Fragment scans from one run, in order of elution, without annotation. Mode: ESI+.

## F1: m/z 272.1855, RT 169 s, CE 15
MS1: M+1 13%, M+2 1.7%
{"mz_values": [144.101, 213.113, 152.008, 217.076, 232.982, 134.086, 149.018, 265.077, 183.137, 261.863, 212.110, 212.871, 160.076, 267.925, 196.077, 234.014, 205.186, 122.921], "intensity_values": [999, 999, 972, 866, 853, 786, 786, 773, 706, 693, 680, 613, 599, 599, 546, 546, 533, 520]}

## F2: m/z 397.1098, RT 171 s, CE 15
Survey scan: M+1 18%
{"mz_values": [223.098, 221.082, 109.029, 175.951, 284.011, 207.014, 334.179, 282.150, 192.999, 274.129, 121.083, 333.330, 229.900, 249.989, 322.206, 336.929, 134.063, 241.073], "intensity_values": [999, 293, 287, 276, 242, 236, 225, 214, 208, 208, 197, 191, 186, 186, 186, 180, 175, 175]}

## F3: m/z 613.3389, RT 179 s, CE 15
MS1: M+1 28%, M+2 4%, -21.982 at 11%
{"mz_values": [613.339, 559.562], "intensity_values": [999, 6]}

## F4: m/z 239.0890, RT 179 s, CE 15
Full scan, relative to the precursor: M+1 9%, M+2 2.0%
{"mz_values": [159.957, 168.077, 121.069, 131.051, 108.997, 163.971, 186.988, 239.088, 159.093, 180.985, 136.935, 160.114, 187.082, 177.042, 217.019, 210.116, 123.077, 141.027], "intensity_values": [999, 777, 759, 611, 592, 574, 555, 555, 537, 537, 518, 500, 500, 481, 481, 462, 426, 426]}

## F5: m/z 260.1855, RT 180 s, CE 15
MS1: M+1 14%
{"mz_values": [107.085, 171.030, 151.922, 112.017, 147.010, 181.053, 136.928, 146.060, 179.038, 174.097, 175.086, 131.014, 105.003, 118.919, 124.113, 129.068, 176.081, 149.057], "intensity_values": [999, 810, 647, 635, 627, 594, 589, 580, 559, 552, 540, 486, 459, 459, 459, 459, 459, 445]}

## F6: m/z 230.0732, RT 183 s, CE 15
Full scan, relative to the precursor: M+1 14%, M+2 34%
{"mz_values": [174.106, 105.002, 151.003, 132.904, 205.106, 190.105, 128.014, 133.894, 162.090, 133.980, 110.976, 141.066, 116.063, 155.061, 175.078, 184.188, 166.065, 192.201], "intensity_values": [999, 979, 938, 856, 856, 693, 673, 608, 591, 591, 571, 559, 550, 530, 530, 530, 510, 510]}

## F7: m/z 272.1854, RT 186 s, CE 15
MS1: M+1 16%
{"mz_values": [272.182, 213.112, 111.080, 132.906, 144.102, 272.188, 196.249, 131.089, 159.117, 189.969, 147.013, 215.075, 147.056, 138.161, 165.075, 133.101, 207.058, 211.014], "intensity_values": [999, 903, 616, 514, 455, 391, 367, 316, 308, 297, 293, 279, 271, 257, 257, 227, 227, 227]}

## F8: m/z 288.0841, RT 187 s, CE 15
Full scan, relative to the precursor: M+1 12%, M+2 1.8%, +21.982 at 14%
{"mz_values": [151.050, 187.007, 251.020, 141.069, 157.104, 188.149, 270.076, 273.122, 188.041, 119.048, 152.029, 159.009, 204.068, 142.074, 223.177, 243.171, 156.091, 275.112], "intensity_values": [999, 770, 533, 457, 423, 415, 415, 381, 363, 356, 356, 356, 356, 330, 330, 330, 322, 305]}

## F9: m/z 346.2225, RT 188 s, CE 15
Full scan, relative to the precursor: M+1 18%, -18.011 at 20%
{"mz_values": [161.063, 163.008, 303.094, 173.094, 204.043, 145.100, 205.103, 193.000, 245.841, 139.113, 346.225, 163.111, 195.044, 256.074, 204.836, 259.098, 263.103, 337.069], "intensity_values": [999, 999, 946, 802, 710, 697, 644, 631, 618, 579, 565, 552, 539, 526, 513, 513, 486, 486]}

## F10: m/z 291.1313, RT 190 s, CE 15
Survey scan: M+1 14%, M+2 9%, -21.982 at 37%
{"mz_values": [189.026, 233.018, 267.102, 233.012, 132.997, 251.021, 291.133, 207.033, 248.727, 209.993, 252.031, 254.151, 232.908, 275.300, 291.128, 140.003, 186.911, 229.100], "intensity_values": [999, 476, 457, 438, 402, 389, 379, 341, 327, 300, 239, 239, 218, 218, 214, 211, 205, 205]}

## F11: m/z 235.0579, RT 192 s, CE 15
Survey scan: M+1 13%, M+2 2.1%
{"mz_values": [133.913, 151.921, 149.906, 132.905, 167.918, 134.900, 150.917, 122.950, 131.061, 134.908, 197.134, 220.040, 120.082, 177.915, 206.005, 171.188, 175.076, 150.951], "intensity_values": [999, 627, 562, 393, 366, 320, 314, 281, 261, 242, 222, 216, 203, 203, 203, 196, 195, 195]}

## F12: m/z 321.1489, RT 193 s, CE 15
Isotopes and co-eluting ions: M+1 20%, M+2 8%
{"mz_values": [221.083, 321.151, 286.134, 231.882, 167.845, 218.072, 215.092, 194.179, 229.055, 115.056, 185.085, 242.151, 262.905, 147.034, 263.865, 155.102, 224.083, 202.032], "intensity_values": [999, 446, 395, 365, 350, 343, 320, 306, 306, 305, 291, 283, 276, 268, 268, 261, 253, 246]}

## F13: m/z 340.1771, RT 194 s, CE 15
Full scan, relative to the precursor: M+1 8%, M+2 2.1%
{"mz_values": [257.109, 123.119, 301.025, 327.218, 193.068, 189.039, 334.403, 173.029, 149.932, 264.008, 248.211, 322.002, 219.981, 158.152, 292.308, 129.008, 264.181, 119.016], "intensity_values": [999, 923, 873, 721, 696, 658, 658, 632, 594, 582, 569, 569, 557, 544, 544, 531, 531, 519]}

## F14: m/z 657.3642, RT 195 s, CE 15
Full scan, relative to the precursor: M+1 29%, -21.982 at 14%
{"mz_values": [657.364, 645.291, 490.329, 455.558, 500.988, 312.189, 471.133, 598.304, 268.093, 498.755, 351.887, 356.134, 446.945, 116.071, 111.011, 166.057, 299.018, 313.126], "intensity_values": [999, 27, 25, 24, 23, 22, 22, 22, 21, 21, 21, 21, 21, 20, 19, 19, 19, 18]}

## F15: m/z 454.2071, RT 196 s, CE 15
{"mz_values": [329.096, 237.013, 323.085, 345.147, 186.144, 303.120, 414.046, 279.062, 279.196, 226.091, 278.172, 233.028, 312.193, 340.094, 253.045, 161.135, 311.932, 442.788], "intensity_values": [999, 655, 632, 620, 609, 528, 517, 471, 459, 448, 425, 392, 379, 379, 368, 356, 356, 356]}

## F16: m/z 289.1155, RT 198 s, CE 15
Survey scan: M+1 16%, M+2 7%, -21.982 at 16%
{"mz_values": [289.117, 160.113, 134.095, 229.871, 191.087, 112.988, 159.084, 211.871, 271.104, 249.104, 178.993, 149.987, 123.080, 202.138, 173.054, 133.103, 141.998, 219.094], "intensity_values": [999, 418, 358, 292, 278, 252, 239, 239, 225, 212, 199, 192, 179, 179, 178, 172, 172, 172]}

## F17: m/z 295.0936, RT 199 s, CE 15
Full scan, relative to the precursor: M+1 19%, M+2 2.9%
{"mz_values": [180.055, 250.076, 170.072, 173.028, 229.844, 197.083, 189.870, 137.063, 219.035, 246.184, 103.053, 236.902, 187.876, 117.071, 177.910, 213.058, 222.078, 120.083], "intensity_values": [999, 804, 549, 500, 476, 437, 426, 418, 418, 410, 394, 361, 353, 336, 328, 320, 320, 312]}

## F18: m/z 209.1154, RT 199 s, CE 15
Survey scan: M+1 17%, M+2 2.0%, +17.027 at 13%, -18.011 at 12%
{"mz_values": [149.907, 132.903, 167.010, 125.073, 119.085, 119.128, 172.001, 160.018, 120.958, 147.045, 156.078, 167.080, 167.918, 125.064, 151.902, 120.954], "intensity_values": [999, 866, 530, 387, 316, 316, 305, 265, 262, 255, 244, 224, 214, 163, 151, 93]}

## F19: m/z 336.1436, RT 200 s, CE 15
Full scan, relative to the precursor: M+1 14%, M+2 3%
{"mz_values": [214.011, 125.023, 120.083, 145.034, 204.014, 149.966, 235.136, 150.966, 159.999, 254.099, 214.941, 279.007, 135.044, 209.096, 255.180, 279.895, 299.033, 304.012], "intensity_values": [999, 828, 816, 646, 597, 548, 500, 487, 487, 487, 475, 426, 351, 341, 341, 341, 329, 317]}

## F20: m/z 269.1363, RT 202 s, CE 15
{"mz_values": [130.052, 251.152, 150.083, 188.844, 105.071, 148.924, 142.078, 128.962, 150.916, 249.109, 167.011, 256.064, 190.982, 229.254, 104.031, 150.092, 180.995, 236.067], "intensity_values": [999, 451, 301, 295, 269, 266, 258, 236, 236, 226, 220, 220, 210, 210, 183, 177, 177, 177]}

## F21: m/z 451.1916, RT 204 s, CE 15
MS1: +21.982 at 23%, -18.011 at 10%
{"mz_values": [253.017, 203.068, 278.181, 274.145, 203.074, 235.006, 129.069, 275.166, 179.989, 249.086, 279.192, 166.088, 161.989, 277.170, 413.260, 209.996, 277.009, 365.112], "intensity_values": [999, 893, 863, 788, 690, 673, 669, 626, 583, 561, 561, 551, 529, 519, 519, 475, 464, 464]}

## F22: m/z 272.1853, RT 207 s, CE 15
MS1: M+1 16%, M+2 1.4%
{"mz_values": [217.022, 212.089, 212.966, 107.015, 132.905, 191.034, 105.070, 174.888, 200.946, 151.143, 155.903, 163.007, 164.097, 131.954, 246.112, 272.181, 110.979, 143.089], "intensity_values": [999, 980, 659, 643, 643, 643, 595, 482, 482, 466, 466, 466, 450, 434, 434, 434, 418, 418]}

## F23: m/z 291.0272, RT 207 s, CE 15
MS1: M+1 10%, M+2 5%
{"mz_values": [232.070, 167.073, 209.080, 201.034, 168.061, 230.076, 144.995, 211.068, 133.982, 162.013, 230.069, 121.979, 199.066, 261.235, 162.987, 137.057, 167.077, 170.103], "intensity_values": [999, 798, 607, 579, 572, 497, 476, 467, 437, 420, 408, 373, 373, 336, 318, 299, 293, 290]}

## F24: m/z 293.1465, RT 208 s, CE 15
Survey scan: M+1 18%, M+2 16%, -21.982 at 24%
{"mz_values": [138.055, 189.055, 237.082, 164.994, 137.061, 124.007, 132.879, 277.107, 168.922, 117.060, 131.087, 187.004, 129.129, 223.003, 236.908, 110.000, 163.993, 267.090], "intensity_values": [999, 981, 892, 839, 837, 731, 731, 731, 678, 589, 589, 589, 553, 553, 518, 500, 464, 464]}

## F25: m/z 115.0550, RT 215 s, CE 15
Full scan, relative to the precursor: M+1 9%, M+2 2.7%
{"mz_values": [112.024], "intensity_values": [999]}

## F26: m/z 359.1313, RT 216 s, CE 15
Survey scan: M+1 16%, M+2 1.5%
{"mz_values": [303.994, 152.987, 278.733, 323.132, 153.103, 216.032, 167.918, 224.105, 173.024, 275.973, 286.054, 131.087, 208.953, 291.338, 300.068, 207.030, 221.039, 151.085], "intensity_values": [999, 925, 808, 705, 602, 573, 529, 529, 514, 514, 514, 500, 485, 485, 485, 470, 455, 441]}

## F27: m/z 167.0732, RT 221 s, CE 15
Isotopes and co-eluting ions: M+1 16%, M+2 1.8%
{"mz_values": [115.054, 152.067, 167.071, 140.052, 151.027, 124.088, 155.082, 152.044, 124.966, 116.063], "intensity_values": [999, 803, 801, 783, 744, 470, 431, 387, 323, 294]}

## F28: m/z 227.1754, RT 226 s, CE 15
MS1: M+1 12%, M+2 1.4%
{"mz_values": [167.073, 149.908, 153.070, 123.853, 128.062, 106.887, 112.991, 150.049, 173.043, 132.904, 105.073, 145.068, 182.103, 136.140, 131.051, 157.908, 188.896, 204.772], "intensity_values": [999, 669, 509, 364, 356, 342, 327, 305, 305, 304, 284, 284, 284, 254, 247, 218, 218, 218]}

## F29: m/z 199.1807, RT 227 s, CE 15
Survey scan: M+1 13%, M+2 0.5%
{"mz_values": [138.961, 131.085, 145.981, 156.962, 177.019, 160.084, 140.959, 117.071, 143.083, 109.039, 128.048, 128.060, 141.074, 141.899, 102.941, 156.082], "intensity_values": [999, 991, 724, 699, 674, 549, 490, 475, 425, 399, 375, 375, 375, 375, 350, 350]}

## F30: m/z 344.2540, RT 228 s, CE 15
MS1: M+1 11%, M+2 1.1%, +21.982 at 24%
{"mz_values": [205.121, 329.162, 107.913, 261.087, 159.885, 107.087, 310.145, 136.933, 265.067, 278.081, 217.064, 183.998, 199.181, 141.037, 301.199, 310.166, 114.065, 222.873], "intensity_values": [999, 951, 886, 886, 709, 693, 693, 677, 677, 677, 660, 644, 628, 595, 564, 564, 548, 548]}

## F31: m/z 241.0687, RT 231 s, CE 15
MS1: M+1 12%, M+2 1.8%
{"mz_values": [198.067, 172.086, 145.078, 205.247, 200.047, 215.156, 142.902, 148.000, 167.074, 170.075, 140.056, 185.061, 225.073, 232.835, 109.968, 196.976, 156.092, 172.985], "intensity_values": [999, 442, 378, 286, 267, 204, 199, 199, 189, 175, 155, 145, 145, 141, 136, 126, 121, 121]}

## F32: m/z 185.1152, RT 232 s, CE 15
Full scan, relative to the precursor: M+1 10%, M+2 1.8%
{"mz_values": [177.024, 146.073, 142.076, 139.054, 158.112, 161.096, 131.927, 103.000, 127.124], "intensity_values": [999, 685, 666, 529, 450, 450, 431, 372, 313]}

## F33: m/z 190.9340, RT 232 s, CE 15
{"mz_values": [130.067, 134.896, 105.071, 100.932, 128.048, 138.067, 149.082, 122.972, 135.046], "intensity_values": [999, 562, 515, 275, 251, 215, 192, 180, 168]}

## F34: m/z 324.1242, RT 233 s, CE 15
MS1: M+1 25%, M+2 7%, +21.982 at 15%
{"mz_values": [227.883, 209.879, 209.873, 225.886, 151.937, 185.065, 192.871, 123.080, 207.874, 217.865, 280.062, 152.060, 202.856, 265.049, 321.085, 242.204, 209.133, 245.896], "intensity_values": [999, 939, 839, 350, 314, 292, 289, 283, 277, 262, 262, 248, 248, 248, 233, 211, 197, 197]}

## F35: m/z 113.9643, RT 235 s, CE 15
{"mz_values": [104.972, 104.847], "intensity_values": [999, 861]}

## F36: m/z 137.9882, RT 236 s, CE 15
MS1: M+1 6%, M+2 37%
{"mz_values": [115.057], "intensity_values": [999]}

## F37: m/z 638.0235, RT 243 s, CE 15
{"mz_values": [145.062, 638.031, 543.328, 214.083, 117.066, 175.119, 613.869, 584.004, 159.112, 543.316, 285.158, 232.094, 620.818, 632.017, 141.103, 613.379, 498.281, 501.274], "intensity_values": [999, 969, 954, 922, 813, 689, 513, 509, 466, 443, 442, 413, 393, 383, 373, 362, 356, 330]}

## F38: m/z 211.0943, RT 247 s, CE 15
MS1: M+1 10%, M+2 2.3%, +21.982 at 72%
{"mz_values": [172.975, 155.088, 101.943, 157.101, 153.071, 122.947, 133.946, 181.050, 159.993, 122.971, 132.089, 173.935, 159.891, 186.930, 102.912, 150.917, 152.065, 179.059], "intensity_values": [999, 829, 765, 765, 723, 595, 595, 595, 553, 404, 404, 404, 340, 340, 319, 319, 319, 319]}

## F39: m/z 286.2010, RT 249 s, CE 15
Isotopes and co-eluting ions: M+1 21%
{"mz_values": [197.096, 105.072, 183.114, 152.983, 129.072, 148.072, 183.121, 103.004, 132.997, 153.020, 145.104, 119.085, 209.872, 199.141, 193.127, 183.069, 210.874, 267.175], "intensity_values": [999, 860, 859, 819, 804, 708, 676, 652, 652, 611, 541, 539, 513, 500, 486, 472, 472, 472]}

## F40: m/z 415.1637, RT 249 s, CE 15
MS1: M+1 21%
{"mz_values": [193.111, 311.116, 126.948, 145.013, 281.119, 268.102, 173.003, 173.131, 289.132, 369.139, 195.107, 199.010, 336.204, 247.117, 378.155, 400.145, 281.109, 226.026], "intensity_values": [999, 853, 779, 621, 601, 536, 526, 524, 524, 524, 439, 439, 439, 426, 426, 426, 422, 414]}

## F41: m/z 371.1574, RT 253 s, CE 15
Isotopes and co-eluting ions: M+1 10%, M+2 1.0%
{"mz_values": [193.120, 371.156, 280.086, 194.125, 128.004, 140.988, 155.997, 210.076, 154.017, 153.982, 136.992, 181.013, 297.074, 127.010, 134.900, 313.136, 215.900, 182.017], "intensity_values": [999, 973, 903, 730, 506, 397, 365, 301, 288, 282, 263, 253, 250, 243, 229, 218, 211, 208]}

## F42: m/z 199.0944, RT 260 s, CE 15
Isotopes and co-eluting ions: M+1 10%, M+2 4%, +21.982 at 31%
{"mz_values": [128.062, 117.069, 131.084, 116.976, 120.954, 115.056, 138.967, 173.073, 141.072], "intensity_values": [999, 833, 595, 547, 523, 470, 380, 380, 357]}

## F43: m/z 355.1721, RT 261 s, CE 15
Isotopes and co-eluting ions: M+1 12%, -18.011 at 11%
{"mz_values": [181.107, 339.057, 203.045, 169.015, 228.070, 208.879, 241.816, 220.872, 262.873, 291.130, 338.217, 134.988, 141.974, 228.890, 181.089, 233.860, 268.136, 251.094], "intensity_values": [999, 767, 666, 652, 521, 449, 449, 434, 434, 420, 391, 362, 362, 362, 348, 348, 348, 333]}

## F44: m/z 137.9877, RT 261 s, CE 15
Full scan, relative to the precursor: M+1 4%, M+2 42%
{"mz_values": [136.042], "intensity_values": [999]}

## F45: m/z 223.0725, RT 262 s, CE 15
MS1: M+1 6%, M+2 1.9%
{"mz_values": [105.015, 207.180, 114.025, 107.935, 179.120, 110.975, 187.983, 142.160, 189.887, 204.038, 107.093, 158.006, 160.867, 119.881, 190.954, 122.949, 110.098, 211.119], "intensity_values": [999, 981, 874, 749, 714, 589, 589, 571, 571, 553, 535, 535, 518, 517, 482, 428, 425, 410]}

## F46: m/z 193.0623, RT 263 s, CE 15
{"mz_values": [135.046, 191.034, 140.058, 113.964, 134.904, 154.072, 105.068, 154.064, 143.053, 134.978, 110.975, 151.097, 176.062, 104.010, 165.067, 127.006, 138.069, 116.930], "intensity_values": [999, 753, 639, 605, 540, 524, 508, 491, 459, 442, 393, 344, 344, 328, 275, 262, 262, 246]}

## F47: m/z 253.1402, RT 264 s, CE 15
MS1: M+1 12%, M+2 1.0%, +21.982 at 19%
{"mz_values": [147.119, 151.904, 151.081, 156.186, 233.046, 110.976, 160.084, 132.024, 235.134, 137.056, 153.021, 169.067, 175.110, 179.106, 110.972, 131.918, 141.070, 210.944], "intensity_values": [999, 707, 679, 661, 661, 613, 584, 569, 538, 522, 492, 461, 430, 428, 401, 400, 400, 400]}

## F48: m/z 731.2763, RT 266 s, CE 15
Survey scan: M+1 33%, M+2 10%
{"mz_values": [385.116, 731.276, 555.245, 297.102, 191.073, 386.121, 325.099, 281.109, 556.246, 209.086, 391.133, 298.106, 561.151, 349.092, 713.259, 471.111, 152.984, 279.090], "intensity_values": [999, 631, 369, 208, 191, 136, 135, 109, 85, 82, 78, 75, 70, 70, 57, 50, 50, 49]}

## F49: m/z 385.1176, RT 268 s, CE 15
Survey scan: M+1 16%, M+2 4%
{"mz_values": [233.862, 150.121, 247.911, 307.192, 297.841, 257.099, 239.049, 211.170, 254.995, 357.100, 367.142, 310.841, 288.894, 286.862, 227.068, 245.917, 295.849, 217.103], "intensity_values": [999, 975, 975, 975, 926, 877, 853, 779, 779, 779, 779, 755, 731, 730, 707, 707, 707, 682]}

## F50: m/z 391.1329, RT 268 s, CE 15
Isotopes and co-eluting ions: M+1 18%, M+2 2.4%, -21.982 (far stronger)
{"mz_values": [134.096, 340.794, 373.127, 219.102, 215.106, 144.991, 121.030, 157.062, 273.090, 331.850, 185.063, 332.796, 349.764, 391.131, 180.933, 120.974, 166.017, 288.853], "intensity_values": [999, 964, 775, 689, 672, 620, 603, 586, 586, 586, 500, 500, 500, 485, 482, 465, 448, 448]}

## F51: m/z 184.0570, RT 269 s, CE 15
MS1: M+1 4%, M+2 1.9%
{"mz_values": [116.998, 130.075, 117.034, 143.085, 170.068, 121.017, 145.041, 113.040, 138.965, 120.088], "intensity_values": [999, 873, 869, 805, 772, 671, 671, 571, 537, 470]}

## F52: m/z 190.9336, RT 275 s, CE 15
{"mz_values": [146.022, 107.048, 136.047, 148.090, 135.044, 138.112, 138.043, 132.049, 123.079, 111.081, 132.904, 179.083, 121.103], "intensity_values": [999, 926, 898, 804, 751, 560, 553, 528, 487, 463, 463, 463, 439]}

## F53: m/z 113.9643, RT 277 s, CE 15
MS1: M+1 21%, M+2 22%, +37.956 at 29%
{"mz_values": [111.923], "intensity_values": [999]}

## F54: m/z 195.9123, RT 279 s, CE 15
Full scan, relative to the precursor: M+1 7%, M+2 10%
{"mz_values": [120.953, 124.136, 147.070, 124.049, 167.038, 141.068, 146.927, 149.060, 157.955, 115.960, 121.104, 186.049, 138.948, 177.024, 132.872, 155.917, 166.963, 122.937], "intensity_values": [999, 896, 706, 620, 586, 444, 431, 379, 379, 362, 362, 362, 327, 322, 293, 276, 276, 272]}

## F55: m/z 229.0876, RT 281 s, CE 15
{"mz_values": [167.073, 167.918, 190.937, 132.906, 181.089, 152.905, 156.892, 198.094, 181.066, 173.056, 194.092, 107.083, 212.066, 191.075, 105.069, 121.098, 213.057, 129.072], "intensity_values": [999, 559, 533, 519, 506, 400, 373, 373, 360, 346, 346, 306, 306, 280, 266, 266, 266, 253]}

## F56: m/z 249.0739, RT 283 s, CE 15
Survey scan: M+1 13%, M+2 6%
{"mz_values": [149.907, 132.906, 167.917, 190.934, 150.915, 161.063, 186.954, 133.904, 178.920, 204.109, 236.806, 171.112, 151.905, 116.064, 173.063, 168.996, 149.040, 151.915], "intensity_values": [999, 364, 339, 328, 132, 124, 124, 122, 78, 78, 78, 74, 73, 71, 69, 67, 61, 59]}

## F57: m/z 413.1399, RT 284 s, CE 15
{"mz_values": [194.119, 249.838, 299.957, 109.104, 317.142, 233.862, 334.112, 372.111, 264.847, 375.182, 180.046, 277.103, 307.123, 145.064, 249.833, 392.333, 248.040, 348.994], "intensity_values": [999, 865, 793, 777, 714, 666, 555, 555, 523, 523, 507, 507, 507, 491, 481, 476, 460, 460]}

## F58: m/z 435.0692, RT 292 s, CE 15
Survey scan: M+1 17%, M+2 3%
{"mz_values": [353.097, 244.052, 340.087, 145.100, 435.071, 201.088, 355.107, 374.031, 177.880, 339.078, 195.881, 267.053, 275.099, 395.040, 285.007, 115.104, 240.074, 227.121], "intensity_values": [999, 557, 465, 412, 328, 313, 313, 313, 282, 275, 252, 252, 252, 252, 229, 221, 221, 214]}

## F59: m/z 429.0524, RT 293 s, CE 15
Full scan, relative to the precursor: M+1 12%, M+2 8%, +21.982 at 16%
{"mz_values": [255.156, 253.139, 184.064, 255.098, 247.917, 252.167, 110.073, 167.086, 136.083, 159.115, 174.962, 268.910, 330.036, 377.743, 256.073, 161.054, 259.999, 369.035], "intensity_values": [999, 586, 304, 293, 244, 244, 239, 233, 206, 195, 195, 179, 179, 168, 157, 152, 147, 147]}

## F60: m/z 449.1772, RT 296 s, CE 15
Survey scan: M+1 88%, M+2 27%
{"mz_values": [449.178, 274.144, 246.970, 189.053, 276.159, 244.100, 234.968, 121.030, 250.970, 147.048, 190.059, 277.178, 154.026, 133.071, 118.919, 312.034, 177.057, 175.953], "intensity_values": [999, 387, 267, 192, 132, 105, 95, 80, 79, 68, 68, 64, 57, 54, 50, 45, 43, 43]}

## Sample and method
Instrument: Waters SYNAPT G2-S
